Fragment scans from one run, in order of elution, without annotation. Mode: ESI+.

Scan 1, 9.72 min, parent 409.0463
peak_list <- data.frame(mz = c(229.1319, 249.1095, 251.1319, 265.1295, 267.1229, 283.1237, 285.1483, 309.1826, 319.1258, 337.2010, 339.1649, 389.1945, 390.2482, 391.2551),
  rel_int = c(37, 25, 21, 26, 38, 37, 34, 29, 33, 67, 43, 100, 34, 67))

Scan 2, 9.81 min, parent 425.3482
peak_list <- data.frame(mz = c(169.1140, 171.1327, 211.1223, 229.1064, 245.1317, 267.1428, 319.2485, 337.1831, 389.2234, 390.2932, 405.2582, 406.2612, 407.2597, 408.2462),
  rel_int = c(13, 23, 14, 54, 18, 22, 24, 13, 53, 22, 26, 23, 100, 28))

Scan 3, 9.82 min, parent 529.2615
peak_list <- data.frame(mz = c(443.0316, 444.0440, 453.1848, 458.0492, 468.9945, 471.0589, 472.1598, 486.1182, 487.0505, 488.0638, 496.1158, 497.1046, 498.1200, 511.1364),
  rel_int = c(8, 5, 5, 6, 5, 9, 6, 12, 100, 30, 5, 6, 4, 5))

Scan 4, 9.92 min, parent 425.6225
peak_list <- data.frame(mz = c(187.1479, 209.1233, 210.1112, 227.1410, 243.1356, 244.1393, 245.1116, 249.1440, 257.1364, 267.1372, 268.1560, 285.1358, 286.1149, 407.2271),
  rel_int = c(20, 49, 12, 24, 44, 79, 59, 16, 14, 100, 21, 77, 15, 26))

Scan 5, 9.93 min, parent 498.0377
peak_list <- data.frame(mz = c(236.1485, 296.1440, 480.3398, 481.3161),
  rel_int = c(9, 12, 100, 30))

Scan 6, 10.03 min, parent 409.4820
peak_list <- data.frame(mz = c(249.2000, 255.1271, 265.1223, 267.0803, 271.1188, 283.1583, 285.1379, 307.1643, 321.1793, 325.1686, 326.2118, 339.1696, 391.2775, 392.2697),
  rel_int = c(16, 18, 24, 18, 16, 27, 38, 18, 16, 39, 15, 45, 100, 45))

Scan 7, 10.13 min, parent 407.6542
peak_list <- data.frame(mz = c(229.1497, 243.0712, 263.0683, 277.1224, 283.0992, 291.1792, 305.1362, 309.1907, 319.1029, 323.1748, 337.1808, 347.2040, 389.1514, 390.2461),
  rel_int = c(24, 33, 23, 24, 75, 31, 46, 23, 26, 54, 100, 25, 61, 48))

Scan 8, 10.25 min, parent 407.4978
peak_list <- data.frame(mz = c(243.1038, 265.1473, 281.1103, 283.1449, 309.0834, 319.2353, 323.1693, 333.1797, 337.1337, 351.1970, 379.3288, 388.1922, 389.2209, 390.2651),
  rel_int = c(31, 29, 26, 64, 26, 30, 41, 25, 96, 27, 36, 24, 100, 33))

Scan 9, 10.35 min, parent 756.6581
peak_list <- data.frame(mz = c(407.2971, 620.2292, 719.4039, 720.3275, 721.2763, 736.3062, 737.2817, 738.3326, 739.1340, 739.3931),
  rel_int = c(4, 10, 4, 100, 44, 7, 4, 12, 4, 3))

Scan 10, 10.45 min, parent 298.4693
peak_list <- data.frame(mz = c(153.0832, 180.0408, 181.0004, 279.2089, 280.0698, 280.8337, 281.1591),
  rel_int = c(5, 42, 4, 13, 100, 7, 9))

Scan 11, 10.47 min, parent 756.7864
peak_list <- data.frame(mz = c(423.2989, 562.2733, 618.2431, 619.2851, 620.2548, 718.3691, 719.3969, 720.3284, 721.0125, 721.3564, 736.3544, 737.3633, 738.3297, 739.4177),
  rel_int = c(34, 11, 25, 12, 14, 32, 14, 100, 10, 28, 45, 34, 45, 15))

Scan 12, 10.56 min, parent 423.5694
peak_list <- data.frame(mz = c(173.1853, 197.0902, 213.1353, 225.1165, 243.0904, 244.1074, 245.1557, 255.1258, 265.1418, 266.0770, 283.1762, 284.1534, 405.2508, 407.2372),
  rel_int = c(14, 20, 10, 32, 14, 43, 13, 40, 90, 10, 100, 12, 30, 15))

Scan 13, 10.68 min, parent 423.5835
peak_list <- data.frame(mz = c(225.1367, 244.1368, 255.1333, 265.2107, 281.0845, 283.1519, 285.1643, 335.1893, 353.1741, 377.2787, 393.2811, 405.2882, 406.2549, 407.2910),
  rel_int = c(27, 41, 39, 53, 34, 72, 59, 36, 31, 31, 26, 100, 32, 47))

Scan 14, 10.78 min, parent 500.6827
peak_list <- data.frame(mz = c(236.1245, 359.2070, 481.4241, 482.3564, 483.3556, 484.3986, 485.2587),
  rel_int = c(7, 9, 4, 100, 34, 8, 64))

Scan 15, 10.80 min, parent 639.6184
peak_list <- data.frame(mz = c(196.1161, 243.1309, 287.1227, 375.1674, 419.2262, 513.2153, 514.1769, 553.2238, 554.2173, 607.2883, 620.2238, 621.3688, 622.2456, 623.3054),
  rel_int = c(17, 17, 33, 43, 22, 81, 34, 100, 37, 20, 38, 33, 17, 16))

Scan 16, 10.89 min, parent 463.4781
peak_list <- data.frame(mz = c(199.1892, 323.0903, 324.1007, 337.1092, 338.0936, 391.1968, 417.2354, 433.2142, 434.1791, 435.2322, 436.2635, 444.2652, 445.2108, 447.2587),
  rel_int = c(13, 100, 32, 97, 17, 21, 20, 70, 15, 96, 24, 20, 71, 14))

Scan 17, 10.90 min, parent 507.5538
peak_list <- data.frame(mz = c(171.0184, 243.0960, 287.1046, 296.1444, 336.0751, 381.1350, 382.1416, 408.1654, 421.2484, 447.2602, 472.2319, 477.1902, 490.1776, 491.2223),
  rel_int = c(9, 15, 13, 13, 27, 100, 11, 20, 26, 10, 8, 9, 25, 11))

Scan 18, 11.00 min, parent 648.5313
peak_list <- data.frame(mz = c(247.1004, 292.0369, 317.2300, 318.1689, 319.1718, 352.0856, 354.1141, 355.1891, 601.2881, 618.2825, 619.2172, 630.3167, 631.2425),
  rel_int = c(3, 6, 11, 4, 13, 5, 22, 3, 8, 100, 31, 5, 4))

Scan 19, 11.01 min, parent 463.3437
peak_list <- data.frame(mz = c(307.3262, 323.0934, 332.1987, 337.1057, 350.2015, 368.2427, 384.2473, 385.2287, 416.2390, 422.1115, 432.3791, 435.2096, 444.2829, 445.1752),
  rel_int = c(12, 28, 27, 100, 22, 23, 13, 35, 17, 26, 14, 26, 27, 46))

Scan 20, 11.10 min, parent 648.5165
peak_list <- data.frame(mz = c(317.1931, 318.2482, 319.2421, 335.2018, 336.1494, 354.1089, 519.1965, 520.1697, 521.2277, 560.2256, 618.2587, 619.2838, 630.1996, 631.1924),
  rel_int = c(15, 12, 20, 62, 34, 18, 17, 70, 14, 14, 100, 38, 10, 21))

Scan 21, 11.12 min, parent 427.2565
peak_list <- data.frame(mz = c(191.1235, 265.1158, 267.1534, 269.1608, 270.1754, 285.0740, 365.2285, 366.1479, 391.2640, 392.2513, 407.2567, 408.2823, 409.2635, 410.2648),
  rel_int = c(6, 11, 10, 15, 6, 7, 28, 9, 21, 7, 15, 18, 100, 17))

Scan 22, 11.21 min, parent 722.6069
peak_list <- data.frame(mz = c(389.2972, 391.2804, 405.3075, 407.2816, 580.3048, 586.3354, 639.3223, 657.3268, 668.3697, 669.3800, 686.3216, 687.3789, 704.3256, 705.2898),
  rel_int = c(16, 12, 10, 10, 8, 8, 9, 9, 11, 8, 16, 9, 100, 40))

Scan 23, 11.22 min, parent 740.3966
peak_list <- data.frame(mz = c(298.1390, 389.3221, 391.2510, 407.2713, 409.3275, 604.2333, 702.3193, 703.3256, 704.3266, 705.3545, 720.3706, 721.3581, 722.3038, 723.3142),
  rel_int = c(7, 7, 16, 13, 18, 9, 12, 9, 98, 33, 60, 23, 100, 38))

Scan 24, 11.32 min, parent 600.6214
peak_list <- data.frame(mz = c(265.2486, 300.2381, 326.1138, 328.2790, 329.2942, 344.1733, 520.3805, 546.3401, 547.3632, 564.3940, 565.3658, 582.2900, 583.2944, 584.2413),
  rel_int = c(12, 8, 14, 92, 30, 12, 12, 30, 16, 43, 19, 100, 34, 8))

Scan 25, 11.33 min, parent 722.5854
peak_list <- data.frame(mz = c(587.3625, 597.2554, 640.2661, 641.2153, 655.3318, 669.3726, 672.3237, 673.2368, 686.3289, 692.2875, 702.3784, 703.3475, 704.3363, 705.3743),
  rel_int = c(27, 10, 10, 14, 19, 12, 18, 13, 27, 10, 48, 35, 100, 36))

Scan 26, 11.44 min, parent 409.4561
peak_list <- data.frame(mz = c(195.0831, 213.1218, 251.1316, 263.1444, 265.1038, 267.1336, 268.1317, 291.1310, 295.1556, 307.1749, 309.1737, 310.1324, 321.1799, 391.2272),
  rel_int = c(15, 42, 12, 12, 11, 100, 20, 10, 13, 18, 46, 12, 43, 22))

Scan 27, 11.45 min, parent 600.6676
peak_list <- data.frame(mz = c(215.0237, 300.2778, 311.2909, 328.2708, 546.2856, 564.2997, 565.3251, 568.2440, 569.2374, 581.2107, 582.3384, 583.3088, 584.0614, 584.3683),
  rel_int = c(9, 9, 28, 33, 16, 41, 11, 33, 20, 11, 100, 33, 9, 9))

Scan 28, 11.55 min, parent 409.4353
peak_list <- data.frame(mz = c(173.0895, 211.1263, 213.1050, 251.1252, 265.1455, 267.1560, 268.1506, 269.2067, 283.1763, 307.1646, 309.1663, 321.1821, 334.1164, 391.2460),
  rel_int = c(40, 19, 34, 27, 31, 100, 37, 19, 23, 22, 36, 27, 17, 67))

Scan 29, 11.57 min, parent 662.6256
peak_list <- data.frame(mz = c(218.1865, 296.1479, 336.1486, 337.0502, 349.2058, 354.1163, 449.2513, 450.1784, 543.2997, 549.2269, 550.2099, 551.2214, 607.3096, 615.3459),
  rel_int = c(6, 4, 56, 6, 10, 8, 25, 6, 5, 100, 29, 12, 7, 4))

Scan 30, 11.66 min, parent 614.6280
peak_list <- data.frame(mz = c(288.0992, 328.2571, 329.2903, 340.1653, 358.1515, 546.3226, 547.3885, 564.3674, 578.3787, 582.3282, 584.2767, 585.3018, 596.3027, 597.2830),
  rel_int = c(40, 100, 22, 19, 19, 28, 16, 32, 29, 28, 90, 24, 23, 34))

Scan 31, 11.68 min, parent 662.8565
peak_list <- data.frame(mz = c(283.3261, 336.0718, 337.1656, 349.1882, 449.2127, 543.3502, 549.2747, 550.1765, 551.2675, 607.2576, 643.3011, 644.2033, 645.2560, 646.3473),
  rel_int = c(20, 30, 20, 22, 30, 22, 100, 31, 46, 51, 31, 38, 21, 28))

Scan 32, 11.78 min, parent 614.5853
peak_list <- data.frame(mz = c(288.1191, 318.1157, 328.2778, 329.3144, 445.3111, 539.2415, 564.2284, 577.3862, 578.2631, 584.2798, 585.3029, 586.2858, 596.2723, 597.3077),
  rel_int = c(23, 9, 20, 7, 18, 6, 6, 7, 8, 100, 44, 10, 12, 14))

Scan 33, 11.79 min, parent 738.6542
peak_list <- data.frame(mz = c(391.1890, 549.1851, 620.2401, 686.3307, 689.3018, 691.3575, 692.3342, 702.3121, 703.3773, 704.3715, 718.3804, 719.3087, 720.3449, 721.2986),
  rel_int = c(7, 8, 8, 9, 8, 100, 44, 10, 12, 11, 32, 12, 54, 21))

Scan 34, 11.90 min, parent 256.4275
peak_list <- data.frame(mz = c(109.1143, 121.0739, 123.1605, 125.1185, 130.1010, 144.1322, 149.0734, 158.0281, 172.1741, 186.2187, 200.2349, 201.1046, 214.1978, 219.1417),
  rel_int = c(23, 30, 24, 32, 72, 61, 70, 37, 100, 62, 74, 28, 42, 34))

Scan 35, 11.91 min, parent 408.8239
peak_list <- data.frame(mz = c(213.1105, 227.1400, 237.1470, 265.1210, 267.1290, 268.1490, 283.1917, 289.1730, 293.1696, 307.1313, 309.2177, 319.1655, 389.2807, 391.2385),
  rel_int = c(25, 20, 22, 30, 100, 21, 24, 23, 48, 32, 37, 24, 23, 43))

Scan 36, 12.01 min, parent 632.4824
peak_list <- data.frame(mz = c(319.2058, 320.1812, 336.0825, 337.1221, 437.2104),
  rel_int = c(100, 24, 21, 5, 3))

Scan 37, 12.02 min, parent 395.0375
peak_list <- data.frame(mz = c(237.1837, 251.1485, 267.1862, 269.1762, 271.2267, 293.2842, 307.1471, 311.1925, 312.2685, 325.2320, 375.3156, 376.2710, 377.2952, 378.2409),
  rel_int = c(11, 32, 21, 43, 15, 21, 21, 100, 12, 15, 68, 16, 88, 26))

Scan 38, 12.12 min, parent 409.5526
peak_list <- data.frame(mz = c(199.1440, 211.1551, 212.1456, 225.1613, 245.1454, 251.1945, 253.1540, 265.1495, 267.1771, 269.1681, 270.1689, 285.1570, 391.2493, 392.2893),
  rel_int = c(7, 63, 11, 7, 6, 14, 5, 5, 8, 100, 23, 10, 22, 6))

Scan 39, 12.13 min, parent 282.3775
peak_list <- data.frame(mz = c(111.1497, 121.1130, 135.1799, 137.1550, 149.1547, 151.1729, 163.1475, 165.1192, 167.1941, 177.2096, 191.1433, 247.2302, 248.2077, 265.2198),
  rel_int = c(5, 7, 14, 7, 13, 5, 10, 5, 5, 14, 7, 100, 7, 92))

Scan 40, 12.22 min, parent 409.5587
peak_list <- data.frame(mz = c(173.1055, 199.1237, 211.1374, 212.1019, 223.1110, 225.0544, 247.1532, 251.1293, 265.1258, 267.1606, 269.1736, 270.1436, 271.1625, 391.2779),
  rel_int = c(5, 8, 44, 8, 5, 5, 6, 15, 5, 7, 100, 20, 5, 11))

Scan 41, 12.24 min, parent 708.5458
peak_list <- data.frame(mz = c(408.3313, 543.4470, 552.3979, 553.3696, 567.4617, 568.4453, 569.4082, 659.4184, 660.3948, 670.4008, 688.3585, 689.3834, 690.5140, 691.6026),
  rel_int = c(9, 13, 100, 50, 26, 99, 32, 11, 9, 19, 51, 43, 56, 31))

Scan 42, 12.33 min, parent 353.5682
peak_list <- data.frame(mz = c(107.0208, 153.0844, 178.2094, 198.1781, 207.1470, 221.2100, 231.0222, 233.1162, 280.2094, 301.1913, 318.8489, 319.2318, 336.2228, 337.3487),
  rel_int = c(53, 45, 39, 25, 22, 27, 29, 38, 39, 40, 39, 52, 100, 70))

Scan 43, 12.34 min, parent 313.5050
peak_list <- data.frame(mz = c(103.1000, 107.0981, 109.1497, 117.0948, 123.1444, 125.1416, 126.9425, 137.1070, 163.0876, 219.1781, 239.1440, 257.2035, 294.0643, 296.1158),
  rel_int = c(11, 19, 100, 12, 40, 18, 10, 29, 11, 12, 10, 58, 8, 14))

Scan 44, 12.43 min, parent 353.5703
peak_list <- data.frame(mz = c(128.9878, 182.2091, 225.2460, 235.2395, 255.0843, 293.9280, 301.2872, 311.0461, 319.2530, 334.1270, 335.0815, 335.2869, 336.2550, 349.7128),
  rel_int = c(27, 20, 30, 25, 23, 34, 29, 22, 24, 100, 29, 59, 34, 21))

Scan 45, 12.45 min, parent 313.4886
peak_list <- data.frame(mz = c(103.1127, 111.0993, 117.1254, 123.1305, 137.1181, 151.1418, 167.1885, 221.2302, 239.0477, 239.2216, 257.2216, 258.2567, 294.1417, 296.0319),
  rel_int = c(22, 24, 11, 45, 39, 24, 15, 20, 24, 17, 100, 13, 18, 22))

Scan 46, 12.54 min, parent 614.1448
peak_list <- data.frame(mz = c(328.3271, 338.1265, 340.2429, 445.3338, 494.2706, 496.0920, 576.2965, 577.3353, 584.2471, 585.2651, 594.2851, 595.3155, 596.3383, 597.2929),
  rel_int = c(11, 14, 11, 12, 37, 12, 37, 24, 81, 30, 100, 39, 16, 14))

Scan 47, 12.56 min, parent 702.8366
peak_list <- data.frame(mz = c(404.3110, 521.3160, 544.4113, 546.4490, 654.5739, 655.5078, 656.4694, 668.3246, 669.3480, 683.3985, 684.5165, 685.4933, 686.4453, 701.2853),
  rel_int = c(10, 7, 12, 7, 64, 29, 11, 10, 9, 8, 100, 53, 26, 7))

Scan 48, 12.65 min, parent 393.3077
peak_list <- data.frame(mz = c(227.1241, 249.1534, 251.1055, 267.1684, 268.1465, 291.2065, 305.2205, 309.1687, 323.2248, 375.2765, 376.2984),
  rel_int = c(8, 12, 4, 32, 6, 6, 8, 8, 8, 100, 23))

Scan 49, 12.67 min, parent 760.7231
peak_list <- data.frame(mz = c(435.2697, 461.2708, 463.2590, 464.2793, 479.2372, 480.2821, 481.2635, 482.2412, 729.3685, 730.3306, 731.3424, 732.3997, 742.2927, 744.4389),
  rel_int = c(10, 8, 36, 12, 88, 37, 80, 33, 31, 100, 33, 8, 9, 5))

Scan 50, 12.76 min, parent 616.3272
peak_list <- data.frame(mz = c(207.9870, 292.1027, 303.1855, 456.1875, 470.2393, 498.2329, 524.2745, 569.2689, 580.2923, 584.2559, 585.2700, 595.3169, 596.2565, 598.2593),
  rel_int = c(95, 61, 28, 26, 35, 33, 30, 22, 93, 32, 21, 100, 69, 76))

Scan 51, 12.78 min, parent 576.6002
peak_list <- data.frame(mz = c(278.1759, 400.2780, 428.2568, 508.3304, 526.2866, 527.3416, 528.3054, 529.2838, 530.2955, 540.3221, 541.3600, 558.2729, 559.2600, 560.3392),
  rel_int = c(3, 3, 4, 4, 6, 6, 4, 17, 8, 13, 4, 100, 31, 3))

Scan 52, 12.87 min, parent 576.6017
peak_list <- data.frame(mz = c(278.1761, 400.1756, 458.2597, 511.2831, 526.3344, 527.2487, 529.2867, 530.2866, 540.3197, 541.2849, 557.2820, 558.2706, 559.2659, 560.2412),
  rel_int = c(4, 4, 3, 6, 7, 5, 19, 8, 10, 4, 5, 100, 36, 8))

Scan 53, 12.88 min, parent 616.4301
peak_list <- data.frame(mz = c(207.9845, 292.1115, 336.0760, 337.1263, 378.1007, 497.3006, 498.2240, 580.2809, 581.3223, 584.2410, 585.2545, 586.2612, 598.2278, 600.3741),
  rel_int = c(47, 48, 91, 100, 16, 20, 20, 29, 17, 26, 36, 20, 26, 18))

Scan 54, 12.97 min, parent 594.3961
peak_list <- data.frame(mz = c(296.1408, 508.3661, 526.3025, 529.2866, 544.3045, 545.3517, 546.2657, 547.3729, 558.3160, 559.2476, 574.4036, 575.2568, 576.2698, 577.2936),
  rel_int = c(18, 3, 6, 4, 12, 7, 4, 5, 40, 10, 5, 6, 100, 26))

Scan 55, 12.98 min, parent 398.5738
peak_list <- data.frame(mz = c(142.0727, 265.2451, 312.2767, 336.2456, 354.2707, 355.2798, 356.1919, 374.6683, 374.9344, 376.2340, 376.7127, 380.2863, 381.3143),
  rel_int = c(11, 5, 4, 3, 100, 25, 6, 4, 3, 4, 3, 12, 6))

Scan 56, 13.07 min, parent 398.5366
peak_list <- data.frame(mz = c(265.2606, 350.3293, 354.3124, 356.1341, 368.2919, 369.2646, 380.2885),
  rel_int = c(4, 3, 18, 3, 100, 17, 7))

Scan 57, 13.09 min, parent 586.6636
peak_list <- data.frame(mz = c(268.2492, 270.2643, 271.2606, 328.2692, 329.2445, 508.5127, 509.5154, 526.4652, 527.4722, 532.1791, 567.3472, 568.4971, 569.4875, 570.5378),
  rel_int = c(27, 73, 10, 50, 9, 32, 17, 100, 40, 6, 9, 95, 46, 15))

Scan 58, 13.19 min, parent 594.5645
peak_list <- data.frame(mz = c(296.1262, 297.0958, 298.1592, 476.2393, 477.2091, 527.2806, 529.2557, 530.3085, 547.1511, 547.3945, 558.3173, 559.3068, 576.3015, 577.2640),
  rel_int = c(28, 6, 6, 7, 3, 5, 7, 4, 4, 3, 36, 10, 100, 31))

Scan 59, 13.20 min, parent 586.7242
peak_list <- data.frame(mz = c(268.2376, 270.2603, 271.2845, 300.3019, 328.3020, 329.2496, 508.5035, 526.4962, 527.5854, 528.4387, 567.3573, 568.4663, 569.4404, 570.2248),
  rel_int = c(21, 53, 13, 12, 54, 10, 29, 89, 44, 8, 15, 100, 35, 15))

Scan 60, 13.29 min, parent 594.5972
peak_list <- data.frame(mz = c(296.1349, 297.0667, 298.1659, 476.2459, 512.3209, 526.2876, 529.2423, 547.2638, 558.3118, 559.2880, 576.2753, 577.3127, 578.3658),
  rel_int = c(31, 4, 7, 9, 3, 4, 7, 6, 39, 10, 100, 70, 15))

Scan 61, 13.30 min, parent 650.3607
peak_list <- data.frame(mz = c(330.1546, 335.0794, 385.1938, 386.2134, 441.2623, 442.2867, 592.3469, 601.4595, 603.4624, 619.1703, 631.3864, 632.2409, 633.2751, 648.3811),
  rel_int = c(12, 12, 21, 20, 27, 100, 60, 17, 17, 12, 17, 21, 32, 33))

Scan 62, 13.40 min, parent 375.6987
peak_list <- data.frame(mz = c(157.1114, 195.1033, 209.1356, 211.1135, 223.1426, 235.1432, 249.1115, 250.1597, 251.1499, 252.1652, 263.1489, 277.1648, 291.1628, 305.1637),
  rel_int = c(12, 9, 17, 6, 31, 7, 100, 36, 74, 18, 10, 23, 11, 11))

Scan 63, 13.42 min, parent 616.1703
peak_list <- data.frame(mz = c(234.0125, 288.1060, 334.0920, 340.2924, 341.2642, 438.1885, 439.1872, 468.2004, 487.2466, 505.2294, 515.2595, 596.2629, 597.3237, 598.2610),
  rel_int = c(18, 24, 40, 55, 17, 17, 15, 25, 17, 48, 50, 54, 100, 38))

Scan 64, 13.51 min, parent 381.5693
peak_list <- data.frame(mz = c(157.1158, 189.0843, 211.0528, 214.2713, 227.2089, 243.0519, 255.3031, 287.1774, 310.2716, 345.1761, 363.1803, 364.9603, 365.1524, 365.3288),
  rel_int = c(59, 42, 32, 23, 32, 21, 43, 42, 49, 22, 61, 100, 77, 19))

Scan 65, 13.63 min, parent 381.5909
peak_list <- data.frame(mz = c(180.0532, 189.1471, 201.1559, 277.1783, 307.1877, 310.1467, 331.7093, 332.1798, 339.1202, 341.2567, 358.4395, 359.0049, 363.2440, 364.2119),
  rel_int = c(47, 39, 33, 29, 60, 30, 31, 29, 29, 36, 30, 29, 38, 100))

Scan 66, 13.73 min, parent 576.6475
peak_list <- data.frame(mz = c(266.0600, 280.1019, 282.1163, 296.0324, 404.1805, 418.2286, 508.2606, 526.2656, 540.2943, 541.3094, 558.3022, 559.2770, 560.2477),
  rel_int = c(6, 7, 3, 5, 3, 3, 3, 11, 14, 5, 100, 33, 10))

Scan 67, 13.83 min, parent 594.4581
peak_list <- data.frame(mz = c(266.1109, 280.1227, 296.1280, 297.1114, 298.1153, 314.0988, 353.0959, 540.3181, 558.2821, 559.3055, 575.3093, 576.2774, 577.3052, 578.3220),
  rel_int = c(12, 8, 100, 15, 21, 26, 7, 13, 81, 25, 20, 99, 34, 10))

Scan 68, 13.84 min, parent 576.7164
peak_list <- data.frame(mz = c(280.1375, 298.1955, 336.1022, 402.2946, 460.2634, 510.3486, 528.3317, 529.3652, 540.4016, 542.2659, 557.4128, 558.2975, 559.3151, 560.3164),
  rel_int = c(18, 12, 63, 15, 12, 14, 33, 22, 12, 14, 20, 92, 33, 100))

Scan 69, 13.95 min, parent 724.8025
peak_list <- data.frame(mz = c(270.1324, 504.2868, 514.2773, 532.2705, 639.2919, 656.3677, 657.3218, 670.3353, 674.3756, 675.3389, 676.3099, 688.3392, 706.3329, 707.4024),
  rel_int = c(41, 35, 22, 21, 27, 39, 66, 30, 33, 100, 41, 55, 51, 24))

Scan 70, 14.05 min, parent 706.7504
peak_list <- data.frame(mz = c(409.2745, 410.2697, 523.2928, 524.2524, 570.3478, 623.3242, 624.3361, 668.3804, 670.3498, 671.3391, 686.3627, 688.3229, 689.3116, 704.4883),
  rel_int = c(100, 23, 41, 19, 18, 40, 24, 30, 56, 31, 29, 64, 32, 23))

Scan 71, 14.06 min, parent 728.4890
peak_list <- data.frame(mz = c(431.3278, 600.2303, 654.3054, 655.2875, 680.2847, 681.3077, 695.3369, 696.4230, 697.3749, 698.3511, 699.3480, 700.3152, 725.4503, 726.0986),
  rel_int = c(7, 4, 7, 4, 8, 5, 4, 9, 93, 100, 35, 5, 4, 5))

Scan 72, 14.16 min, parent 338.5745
peak_list <- data.frame(mz = c(111.1526, 125.1625, 137.1137, 149.1163, 163.1456, 177.1874, 191.1997, 205.1490, 254.2286, 268.2193, 303.2944, 304.3005, 321.2861, 322.2816),
  rel_int = c(7, 6, 5, 9, 11, 8, 6, 6, 7, 7, 92, 25, 100, 21))

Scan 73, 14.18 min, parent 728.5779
peak_list <- data.frame(mz = c(654.2625, 679.3095, 680.3015, 681.2801, 697.3604, 698.3632, 699.3745, 700.3823),
  rel_int = c(6, 5, 5, 4, 92, 100, 36, 8))

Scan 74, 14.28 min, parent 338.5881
peak_list <- data.frame(mz = c(109.1465, 111.1420, 135.1166, 149.1649, 163.1693, 177.1711, 191.1928, 233.2269, 240.2712, 268.2376, 303.2831, 304.2770, 321.2643, 322.2794),
  rel_int = c(7, 8, 9, 13, 10, 7, 7, 7, 9, 9, 98, 24, 100, 21))

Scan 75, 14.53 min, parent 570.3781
peak_list <- data.frame(mz = c(184.0425, 296.1157, 297.1600, 314.0628, 513.3578, 514.4142),
  rel_int = c(3, 100, 16, 8, 11, 6))

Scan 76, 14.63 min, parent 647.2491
peak_list <- data.frame(mz = c(527.3694, 528.3627, 529.5184, 567.3644, 568.2682, 629.5846, 630.4316, 645.4045),
  rel_int = c(95, 33, 5, 9, 5, 3, 3, 100))

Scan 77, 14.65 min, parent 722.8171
peak_list <- data.frame(mz = c(397.2603, 398.2264, 657.2915, 673.4176, 675.3311, 676.3414, 677.3737, 686.3871, 687.3022, 703.4142, 704.3762, 705.3168, 706.4005, 720.4120),
  rel_int = c(47, 8, 5, 5, 100, 65, 10, 7, 4, 6, 47, 12, 8, 6))

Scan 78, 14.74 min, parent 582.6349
peak_list <- data.frame(mz = c(272.0980, 273.0883, 296.1102, 302.0816, 303.1776, 508.2729, 509.2821, 551.2216, 552.3032, 553.3154, 554.2585),
  rel_int = c(34, 9, 5, 22, 10, 10, 3, 4, 100, 35, 8))

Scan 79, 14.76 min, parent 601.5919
peak_list <- data.frame(mz = c(318.1376, 320.0511, 475.1946, 476.2229, 481.0718, 483.3206, 490.2105, 500.2966, 523.2438, 559.1598, 582.5056, 583.3267, 584.3104, 599.3075),
  rel_int = c(13, 21, 19, 16, 12, 100, 15, 12, 22, 16, 30, 11, 19, 37))

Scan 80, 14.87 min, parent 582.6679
peak_list <- data.frame(mz = c(230.1664, 272.0784, 296.0990, 302.0640, 311.1562, 314.0226, 327.1858, 508.3176, 552.2684, 553.3135, 563.1535, 564.2886, 565.3929, 566.4943),
  rel_int = c(5, 25, 100, 17, 5, 9, 8, 15, 75, 28, 8, 6, 5, 7))

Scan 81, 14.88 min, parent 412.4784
peak_list <- data.frame(mz = c(156.1058, 157.1630, 256.2079, 265.2314, 294.3428, 295.2060, 296.2940, 297.2856, 301.0817, 312.2490, 313.3039, 314.2585, 394.3286, 395.3498),
  rel_int = c(20, 4, 4, 7, 15, 4, 100, 30, 4, 51, 9, 18, 28, 5))

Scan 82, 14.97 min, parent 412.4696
peak_list <- data.frame(mz = c(156.1870, 190.0503, 283.1430, 284.1096, 294.3167, 296.2905, 297.2615, 301.1753, 312.2716, 313.2787, 314.2930, 393.3166, 394.3514, 395.3652),
  rel_int = c(23, 5, 7, 6, 14, 100, 19, 6, 55, 12, 15, 5, 19, 7))

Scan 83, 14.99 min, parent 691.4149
peak_list <- data.frame(mz = c(298.1393, 375.3298, 563.1797, 571.3871, 572.3693, 573.3757, 611.4614, 641.3145, 643.3228, 672.3559, 673.3847, 689.5889),
  rel_int = c(4, 7, 3, 100, 52, 6, 6, 5, 3, 4, 4, 3))

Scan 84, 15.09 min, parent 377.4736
peak_list <- data.frame(mz = c(183.1490, 209.1070, 213.1567, 227.1608, 251.1269, 252.1346, 253.1709, 269.2324, 283.2081, 293.1834, 294.1736, 297.2072, 307.2651, 335.2364),
  rel_int = c(9, 8, 7, 8, 39, 8, 23, 8, 15, 100, 27, 12, 20, 9))

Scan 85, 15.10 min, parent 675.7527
peak_list <- data.frame(mz = c(336.1561, 337.1179, 389.1030, 390.0770, 419.1278, 420.1879, 449.3947, 541.2902, 542.2904, 549.2651, 563.3741, 657.3965, 658.4811, 662.7723),
  rel_int = c(41, 20, 49, 26, 89, 19, 18, 100, 60, 26, 42, 29, 19, 21))

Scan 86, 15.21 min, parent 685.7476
peak_list <- data.frame(mz = c(337.2094, 362.2421, 428.3031, 429.0536, 452.4970, 640.2655, 643.4161, 667.1158, 668.3345, 675.3031, 676.2100, 677.3054, 682.5540, 683.4280),
  rel_int = c(43, 21, 29, 23, 43, 23, 44, 21, 34, 100, 33, 44, 36, 36))

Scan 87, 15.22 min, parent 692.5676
peak_list <- data.frame(mz = c(375.2281, 377.3763, 395.2810, 544.3256, 556.2922, 574.3038, 608.3563, 626.3357, 627.3872, 643.3510, 644.3399, 645.3256, 659.3168, 660.3848),
  rel_int = c(11, 5, 8, 6, 13, 5, 5, 14, 8, 100, 65, 10, 5, 9))

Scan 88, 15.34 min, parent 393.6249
peak_list <- data.frame(mz = c(199.0836, 211.0843, 225.1314, 227.1700, 251.1686, 253.1348, 267.1193, 268.1214, 269.1584, 281.1735, 309.2257, 335.2111, 336.2546, 375.2032),
  rel_int = c(6, 5, 7, 5, 11, 5, 21, 100, 45, 6, 5, 16, 6, 8))

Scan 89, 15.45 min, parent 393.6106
peak_list <- data.frame(mz = c(199.1426, 211.1733, 213.1376, 225.1556, 251.1863, 267.1978, 268.1558, 269.1177, 270.1239, 283.2084, 309.1953, 335.2424, 336.2519, 375.2410),
  rel_int = c(10, 9, 5, 5, 8, 23, 100, 37, 7, 5, 6, 14, 5, 7))

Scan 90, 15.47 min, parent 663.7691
peak_list <- data.frame(mz = c(495.2460, 496.2816, 549.2437, 550.2401, 551.2821, 552.2603, 553.2334, 607.3011, 608.2489, 609.2393),
  rel_int = c(15, 5, 4, 3, 63, 29, 4, 100, 37, 5))

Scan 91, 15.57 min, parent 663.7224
peak_list <- data.frame(mz = c(336.1330, 449.1655, 495.1892, 496.2699, 549.2950, 550.2819, 551.2688, 552.3053, 553.2705, 607.3083, 608.2682, 609.2499),
  rel_int = c(6, 4, 11, 5, 11, 6, 59, 23, 3, 100, 34, 5))

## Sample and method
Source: Fungi
Instrument: amaZon X
Preparation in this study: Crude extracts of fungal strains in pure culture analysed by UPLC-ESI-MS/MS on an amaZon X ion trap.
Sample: setting: root endosphere isolate; method: UPLC-ESI-MS/MS, amaZon X; material: crude extract of pure fungal culture
Project: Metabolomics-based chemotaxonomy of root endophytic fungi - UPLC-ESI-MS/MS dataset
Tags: Endophytes, Fungi
MassIVE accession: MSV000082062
